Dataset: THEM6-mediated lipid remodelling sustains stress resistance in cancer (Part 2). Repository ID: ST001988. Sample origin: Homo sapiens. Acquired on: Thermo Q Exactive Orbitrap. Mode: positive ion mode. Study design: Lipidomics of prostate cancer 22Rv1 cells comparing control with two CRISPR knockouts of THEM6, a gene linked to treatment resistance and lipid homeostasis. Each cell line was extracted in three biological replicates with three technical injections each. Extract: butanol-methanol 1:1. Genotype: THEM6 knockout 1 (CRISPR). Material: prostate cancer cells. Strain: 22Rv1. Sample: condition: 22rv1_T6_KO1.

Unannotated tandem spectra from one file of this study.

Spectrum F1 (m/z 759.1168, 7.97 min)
185.0770:44 184.0736:999 86.0965:22

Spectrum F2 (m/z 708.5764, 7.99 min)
708.5707:120 665.9622:22 546.5256:79 528.5157:92 469.0337:19 392.8541:21 284.2956:26 280.2642:70 268.1015:19 262.2531:999 250.2530:27 245.2280:18 186.0781:26 185.0768:97 184.0737:342 163.9673:19

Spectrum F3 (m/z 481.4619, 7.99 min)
300.7209:316 238.0991:304 199.0771:284 168.0570:319 163.1952:315 159.9307:325 130.0735:283 85.1012:546 71.0856:488 57.0703:697 57.0340:999

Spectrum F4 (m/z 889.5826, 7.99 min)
629.5505:999 454.8621:53 449.1756:74 395.9234:61 307.0621:50 301.3040:64 280.6875:53 250.0061:54 184.0733:397 95.0859:80

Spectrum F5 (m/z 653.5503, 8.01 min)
653.5502:999 644.7276:140 445.2742:135 178.2319:114 97.1020:143 95.0860:155 85.1010:121 74.9958:101

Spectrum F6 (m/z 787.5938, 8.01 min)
787.5845:29 603.5343:145 187.0808:12 186.0780:241 185.0770:321 184.0735:999 86.0965:25

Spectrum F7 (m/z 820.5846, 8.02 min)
234.8856:20 184.0735:999 167.6063:26 118.7304:19 107.8410:20 97.6530:23 82.4776:20 64.1024:18

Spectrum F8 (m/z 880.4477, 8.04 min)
760.4872:999 633.4178:70 519.5510:69 303.9255:72 241.8157:62 196.9624:64

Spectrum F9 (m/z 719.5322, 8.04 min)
578.5139:437 577.5109:107 576.5090:108 186.0777:77 185.0772:242 184.0735:999 109.1013:11 104.1077:11 97.1010:13 95.0857:12 86.0965:13 81.0700:12

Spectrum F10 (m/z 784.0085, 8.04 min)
184.0735:999 86.0965:21

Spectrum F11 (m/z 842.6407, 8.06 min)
775.3760:62 242.1319:59 206.0983:48 184.0737:999 73.9041:45 61.8929:50

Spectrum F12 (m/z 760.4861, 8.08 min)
760.4805:18 186.0780:68 185.0772:210 184.0737:999 86.0966:21

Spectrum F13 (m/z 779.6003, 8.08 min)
779.5901:30 700.9871:20 683.2243:20 638.5157:33 408.1234:18 190.8603:19 185.0774:124 184.0736:999

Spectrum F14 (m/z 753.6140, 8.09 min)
753.6089:35 719.0529:19 350.3232:18 184.0736:999

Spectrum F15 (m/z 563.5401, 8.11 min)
530.9071:558 526.4598:665 447.7094:627 398.1423:619 365.3855:593 326.1352:546 290.2889:556 214.0125:568 153.9818:521 112.0521:502 85.1014:799 71.0857:999 57.0703:516 51.9944:500

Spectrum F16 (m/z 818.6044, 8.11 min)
184.0736:999

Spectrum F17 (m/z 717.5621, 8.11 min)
717.5693:11 577.5100:14 576.5077:999 575.5047:81 266.2564:20 265.2526:27 238.2246:21 237.2216:31 185.0773:61 184.0736:708 149.1329:12 136.1206:11 135.1170:31 123.1169:13 121.1014:26 111.1169:13 109.1014:22 97.1012:26 95.0858:35 86.0965:13 83.0857:32 81.0701:31 69.0703:25 67.0546:19

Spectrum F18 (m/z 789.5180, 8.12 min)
789.5229:254 746.4796:157 648.5063:999 604.5388:939 603.5381:73 243.2950:65 212.2693:63 197.1104:70 184.0729:249 164.0085:547 120.9663:136 119.9058:77 95.0855:70 59.9535:50

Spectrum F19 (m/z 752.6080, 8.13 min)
184.0737:999 91.3743:19 86.0965:27

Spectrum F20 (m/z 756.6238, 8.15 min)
756.6142:27 727.3510:16 716.1784:14 503.9274:14 333.8126:13 216.2639:11 187.0820:14 186.0781:251 185.0772:317 184.0736:999 171.0260:13 86.0967:13

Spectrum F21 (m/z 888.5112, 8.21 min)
768.5552:999 709.4749:537 642.5727:106 585.4827:549 532.3386:107 420.8159:115 377.0804:95 360.7831:110 326.1232:89 316.2618:101 294.8533:99 146.9821:451 86.0965:95

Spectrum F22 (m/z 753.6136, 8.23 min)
753.6148:28 184.0736:999 86.0966:18

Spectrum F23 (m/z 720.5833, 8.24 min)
523.4686:11 285.2437:11 186.0783:59 185.0773:110 184.0735:999 86.0966:12

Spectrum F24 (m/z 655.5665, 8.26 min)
655.5671:999 515.8405:118 446.0139:101 373.1116:82 337.2821:87 306.8756:103 152.8427:91 95.0855:103 88.0321:83 85.1015:82 83.0858:97 81.0699:115 79.0545:83 71.0856:103 67.0544:98 60.0911:73 57.0703:90 56.9582:70

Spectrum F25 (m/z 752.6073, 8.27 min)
415.1496:11 184.0737:999 151.8269:11 100.8592:11 88.9018:11

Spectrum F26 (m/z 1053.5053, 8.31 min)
1053.4935:152 998.0693:102 933.5436:999 494.6503:76 286.9904:552 193.1578:86 134.8444:84 129.9758:72 107.9300:67

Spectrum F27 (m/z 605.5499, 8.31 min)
605.5498:999 588.1616:90 556.1962:81 457.8208:83 445.9098:86 405.9203:77 277.7782:76 132.0781:71 109.1016:126 97.1018:120 95.0855:120 83.0858:122 81.0703:90 61.0485:78

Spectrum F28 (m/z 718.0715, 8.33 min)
184.0734:999 86.0964:17

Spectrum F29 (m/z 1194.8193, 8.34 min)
1120.1584:75 899.5887:113 892.6406:76 843.5203:75 787.4761:124 785.3516:271 731.4104:599 729.2974:482 675.3550:510 619.2910:467 563.2291:999 321.1852:79 241.9682:70 226.2854:79 219.1753:115 116.8406:66 115.9679:59

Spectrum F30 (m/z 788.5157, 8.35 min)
647.5007:999 603.5348:190 341.3036:122 312.9883:87 303.2806:98 283.3357:99 185.0773:155 184.0738:587 164.0082:712 120.9664:154
